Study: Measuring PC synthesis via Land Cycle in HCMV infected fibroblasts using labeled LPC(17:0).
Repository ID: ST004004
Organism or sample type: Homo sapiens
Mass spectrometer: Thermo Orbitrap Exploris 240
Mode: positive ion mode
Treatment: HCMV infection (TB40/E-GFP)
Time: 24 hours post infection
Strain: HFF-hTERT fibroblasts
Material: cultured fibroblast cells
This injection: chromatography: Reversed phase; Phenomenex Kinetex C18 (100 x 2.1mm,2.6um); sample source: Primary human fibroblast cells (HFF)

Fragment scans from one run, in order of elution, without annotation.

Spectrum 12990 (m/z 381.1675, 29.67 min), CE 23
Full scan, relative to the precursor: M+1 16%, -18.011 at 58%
- VS (> 70 %): 381.1675
- S (30–70 %): 202.0777
- W (≤ 10 %): 58.0671 84.9685 88.9782 341.0682

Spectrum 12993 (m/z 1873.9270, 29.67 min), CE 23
- VS (> 70 %): 202.0776
- S (30–70 %): 228.9726
- M (10–30 %): 417.1710 722.6331 1056.3884 1256.1713

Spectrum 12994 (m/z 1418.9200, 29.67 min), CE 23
- VS (> 70 %): 202.0782
- M (10–30 %): 164.1465 386.7786 441.1658 546.3419 628.2877 1327.3463

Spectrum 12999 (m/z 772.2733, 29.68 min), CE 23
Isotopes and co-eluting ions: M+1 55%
- VS (> 70 %): 202.0781
- S (30–70 %): 751.8312
- M (10–30 %): 110.9795 228.9634 251.9699 254.8096 300.3096 405.7815

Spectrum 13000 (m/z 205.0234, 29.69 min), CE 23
- VS (> 70 %): 205.0232
- S (30–70 %): 202.0779
- M (10–30 %): 88.9782
- W (≤ 10 %): 146.8540

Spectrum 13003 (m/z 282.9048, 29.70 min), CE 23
- VS (> 70 %): 202.0778
- M (10–30 %): 62.9757 67.9360

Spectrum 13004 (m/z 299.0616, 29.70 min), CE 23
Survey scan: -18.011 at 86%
- VS (> 70 %): 202.0775
- M (10–30 %): 51.9528 89.9168 225.1271

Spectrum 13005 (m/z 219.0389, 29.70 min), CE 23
- VS (> 70 %): 202.0777 219.0382
- M (10–30 %): 147.0319 178.9150 182.0903 184.2309

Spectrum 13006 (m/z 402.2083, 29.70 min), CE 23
- VS (> 70 %): 202.0775
- M (10–30 %): 50.0287 82.9241 111.8784 190.8439 203.0822

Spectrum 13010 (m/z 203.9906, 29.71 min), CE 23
- VS (> 70 %): 203.9908
- M (10–30 %): 71.9292 119.0639 176.1751

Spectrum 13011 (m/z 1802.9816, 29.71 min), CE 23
- VS (> 70 %): 202.0894
- S (30–70 %): 198.4993 200.6409 228.9705 266.1929 293.9036 318.6394 337.9955 589.8701 1200.8286 1508.3258 1732.5536

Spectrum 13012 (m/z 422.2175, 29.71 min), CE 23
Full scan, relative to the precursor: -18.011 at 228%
- VS (> 70 %): 86.9712 152.8881 313.7471 360.8344

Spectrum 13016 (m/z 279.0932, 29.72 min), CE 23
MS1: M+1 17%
- VS (> 70 %): 279.0930
- W (≤ 10 %): 54.0720 230.7853

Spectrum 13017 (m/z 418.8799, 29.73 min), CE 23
- VS (> 70 %): 56.5872 64.2712 73.2130 73.8623 83.4994 95.2461 101.2526 104.3129 113.6051 124.9543 187.2809 410.4537

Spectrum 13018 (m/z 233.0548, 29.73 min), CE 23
- VS (> 70 %): 233.0541
- M (10–30 %): 77.0383 226.8208

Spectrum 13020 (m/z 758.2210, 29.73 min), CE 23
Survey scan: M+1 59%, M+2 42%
- VS (> 70 %): 299.0618
- S (30–70 %): 281.0511 355.0698 359.0285 415.0359 429.0885 503.1071
- M (10–30 %): 149.0450 167.0559 221.0843 239.0952
- W (≤ 10 %): 334.3878 568.1010 673.4171

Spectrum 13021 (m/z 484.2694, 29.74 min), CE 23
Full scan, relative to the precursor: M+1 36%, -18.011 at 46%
- VS (> 70 %): 484.2761
- S (30–70 %): 228.9695
- M (10–30 %): 63.0892 82.0662 208.8718 423.1360 467.3615

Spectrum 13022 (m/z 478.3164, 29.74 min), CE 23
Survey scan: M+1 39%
- VS (> 70 %): 90.1130 179.9124 228.9660 272.9307 299.9940 348.7285

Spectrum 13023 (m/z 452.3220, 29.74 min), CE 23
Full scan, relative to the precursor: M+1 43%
- VS (> 70 %): 186.8579 189.8932 213.9312 220.2230 248.9665 263.1909 353.8881 405.0255

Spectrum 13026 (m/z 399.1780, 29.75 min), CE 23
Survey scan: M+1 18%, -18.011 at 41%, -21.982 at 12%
- VS (> 70 %): 399.1776
- W (≤ 10 %): 228.9651 278.9785 282.9614

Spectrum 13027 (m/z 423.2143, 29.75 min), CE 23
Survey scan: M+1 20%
- VS (> 70 %): 423.2137
- W (≤ 10 %): 162.1576 228.9704

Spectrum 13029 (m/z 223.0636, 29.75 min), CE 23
- VS (> 70 %): 223.0634
- M (10–30 %): 59.0112 90.0817 91.9919 196.1864

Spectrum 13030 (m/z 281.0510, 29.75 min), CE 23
- VS (> 70 %): 281.0510
- S (30–70 %): 239.1152
- M (10–30 %): 50.0664 56.9472 157.1552 242.0811 269.1042

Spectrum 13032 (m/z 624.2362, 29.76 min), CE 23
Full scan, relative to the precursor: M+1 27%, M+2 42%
- VS (> 70 %): 89.9558 362.1068 433.1550 459.4812 572.5406

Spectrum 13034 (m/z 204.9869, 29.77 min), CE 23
- VS (> 70 %): 204.9872
- M (10–30 %): 78.0850 88.9784 100.9394 202.0894
- W (≤ 10 %): 193.1662

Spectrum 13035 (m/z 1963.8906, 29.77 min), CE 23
- VS (> 70 %): 228.9592
- S (30–70 %): 202.0893 206.5257 224.1934 315.3296 599.4304 841.2451 1329.2338
- M (10–30 %): 186.6196

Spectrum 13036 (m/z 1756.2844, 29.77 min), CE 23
- VS (> 70 %): 232.9055 243.5712 275.1170 305.8297 315.4276 464.4227 1318.7626 1649.4279

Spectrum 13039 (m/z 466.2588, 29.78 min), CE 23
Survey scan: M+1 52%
- VS (> 70 %): 81.9616 118.0984 159.9670 228.9616 236.7489 337.1690 442.1242

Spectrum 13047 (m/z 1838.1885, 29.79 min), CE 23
- VS (> 70 %): 181.7308 198.3503 302.6767 444.1922 460.3997 503.9982 645.4997 927.9227 1330.5275

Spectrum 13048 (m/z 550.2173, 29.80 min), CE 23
- VS (> 70 %): 66.9007 68.5055 87.9442 93.7541 156.6643 310.3257
